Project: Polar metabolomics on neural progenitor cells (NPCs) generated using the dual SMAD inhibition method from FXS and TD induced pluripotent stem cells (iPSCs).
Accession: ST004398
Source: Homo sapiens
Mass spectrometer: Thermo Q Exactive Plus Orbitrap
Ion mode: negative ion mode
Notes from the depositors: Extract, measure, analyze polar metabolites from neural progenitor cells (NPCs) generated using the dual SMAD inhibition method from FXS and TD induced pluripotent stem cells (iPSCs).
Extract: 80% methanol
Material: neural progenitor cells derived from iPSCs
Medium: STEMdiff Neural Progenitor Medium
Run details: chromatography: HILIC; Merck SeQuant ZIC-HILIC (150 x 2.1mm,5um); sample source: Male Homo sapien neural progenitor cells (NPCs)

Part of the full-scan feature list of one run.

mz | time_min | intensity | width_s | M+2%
283.095 | 11.12 | 1.4e5 | 4 | -
226.084 | 11.12 | 1.4e5 | 7 | -
248.079 | 11.12 | 1.3e5 | 19 | -
154.025 | 11.12 | 1.3e5 | 17 | -
221.104 | 11.12 | 1.3e5 | 6 | -
678.986 | 11.13 | 1.4e5 | 10 | -
155.035 | 11.15 | 2.9e5 | 14 | -
700.969 | 11.15 | 1.7e5 | 7 | -
478.923 | 11.15 | 1.7e5 | 13 | -
112.003 | 11.15 | 1.5e5 | 10 | -
83.013 | 11.15 | 1.3e5 | 7 | -
458.949 | 11.15 | 4.3e5 | 19 | -
191.012 | 11.17 | 3.4e5 | 7 | -
129.029 | 11.17 | 1.7e5 | 24 | -
360.971 | 11.17 | 8.3e5 | 18 | -
398.956 | 11.17 | 3.1e5 | 14 | -
480.931 | 11.17 | 1.7e5 | 20 | -
117.019 | 11.19 | 4.5e5 | 4 | -
205.035 | 11.19 | 3.6e5 | 10 | -
207.052 | 11.19 | 1.4e5 | 9 | -
604.071 | 11.20 | 6.1e5 | 10 | 7
254.913 | 11.25 | 4.5e5 | 35 | -
251.470 | 11.27 | 3.2e5 | 10 | -
236.903 | 11.27 | 1.7e5 | 24 | -
503.947 | 11.27 | 1.3e5 | 13 | -
167.057 | 11.29 | 2.2e5 | 34 | -
182.056 | 11.29 | 2.1e5 | 12 | -
96.044 | 11.29 | 1.7e5 | 37 | -
103.039 | 11.29 | 1.7e5 | 266 | -
314.880 | 11.29 | 1.6e5 | 16 | -
195.052 | 11.29 | 1.4e5 | 17 | -
174.937 | 11.29 | 1.3e5 | 19 | -
369.000 | 11.32 | 3.3e5 | 16 | -
191.028 | 11.36 | 1.6e5 | 13 | -
402.045 | 11.36 | 1.5e5 | 9 | -
286.068 | 11.39 | 3.0e5 | 10 | -
402.057 | 11.41 | 2.3e5 | 9 | -
198.917 | 11.41 | 1.6e5 | 49 | -
216.915 | 11.41 | 1.5e5 | 29 | -
182.963 | 11.41 | 1.4e5 | 56 | -
71.012 | 11.43 | 1.4e5 | 183 | -
164.071 | 11.43 | 1.3e5 | 29 | -
105.018 | 11.43 | 1.3e5 | 6 | -
94.003 | 11.48 | 9.0e5 | 14 | -
115.014 | 11.48 | 4.3e5 | 16 | -
76.987 | 11.48 | 2.9e5 | 16 | -
118.003 | 11.48 | 2.8e5 | 16 | -
182.056 | 11.48 | 2.3e5 | 14 | -
164.057 | 11.48 | 2.2e5 | 17 | -
124.014 | 11.48 | 2.1e5 | 14 | -
191.010 | 11.48 | 2.0e5 | 12 | -
123.038 | 11.48 | 2.0e5 | 33 | -
227.105 | 11.48 | 1.9e5 | 6 | -
137.054 | 11.48 | 1.9e5 | 14 | -
217.084 | 11.48 | 1.8e5 | 16 | -
139.014 | 11.48 | 1.8e5 | 14 | -
136.014 | 11.48 | 1.8e5 | 14 | -
123.066 | 11.48 | 1.7e5 | 14 | -
167.045 | 11.48 | 1.7e5 | 14 | -
187.081 | 11.48 | 1.5e5 | 36 | -
137.071 | 11.48 | 1.4e5 | 17 | -
122.054 | 11.48 | 1.4e5 | 7 | -
99.055 | 11.48 | 1.4e5 | 65 | -
139.061 | 11.48 | 1.3e5 | 16 | -
154.998 | 11.48 | 1.2e5 | 9 | -
151.070 | 11.53 | 1.4e5 | 16 | -
132.019 | 11.55 | 4.1e5 | 16 | -
144.019 | 11.55 | 1.5e5 | 10 | -
131.081 | 11.58 | 5.2e5 | 19 | -
117.020 | 11.58 | 5.1e5 | 16 | -
84.027 | 11.60 | 2.4e5 | 14 | -
109.003 | 11.60 | 2.4e5 | 14 | -
224.094 | 11.65 | 2.4e5 | 3 | -
220.084 | 11.65 | 2.3e5 | 3 | -
182.046 | 11.65 | 2.2e5 | 26 | -
160.070 | 11.65 | 1.7e5 | 16 | -
238.910 | 11.65 | 1.7e5 | 79 | -
188.082 | 11.65 | 1.5e5 | 17 | -
119.043 | 11.65 | 1.3e5 | 20 | -
122.054 | 11.65 | 1.3e5 | 6 | -
304.061 | 11.70 | 1.1e6 | 10 | -
252.924 | 11.70 | 4.4e5 | 68 | -
260.893 | 11.70 | 1.3e5 | 79 | -
234.914 | 11.72 | 2.6e5 | 71 | -
136.948 | 11.77 | 3.4e5 | 85 | -
115.002 | 11.79 | 1.2e5 | 35 | -
174.946 | 11.82 | 8.5e5 | 79 | -
136.961 | 11.82 | 2.0e5 | 91 | -
119.035 | 11.82 | 1.2e5 | 9 | -
204.033 | 11.84 | 1.9e5 | 16 | -
126.055 | 11.84 | 1.5e5 | 75 | -
248.024 | 11.87 | 3.0e5 | 13 | -
312.892 | 11.87 | 1.8e5 | 66 | -
238.870 | 11.89 | 1.3e5 | 32 | -
543.951 | 11.91 | 3.4e5 | 13 | 19
237.007 | 11.91 | 2.9e5 | 10 | -
601.012 | 11.91 | 1.5e5 | 12 | -
136.014 | 11.91 | 1.5e5 | 26 | -
146.046 | 11.91 | 1.4e5 | 13 | -
194.056 | 11.91 | 1.4e5 | 23 | -
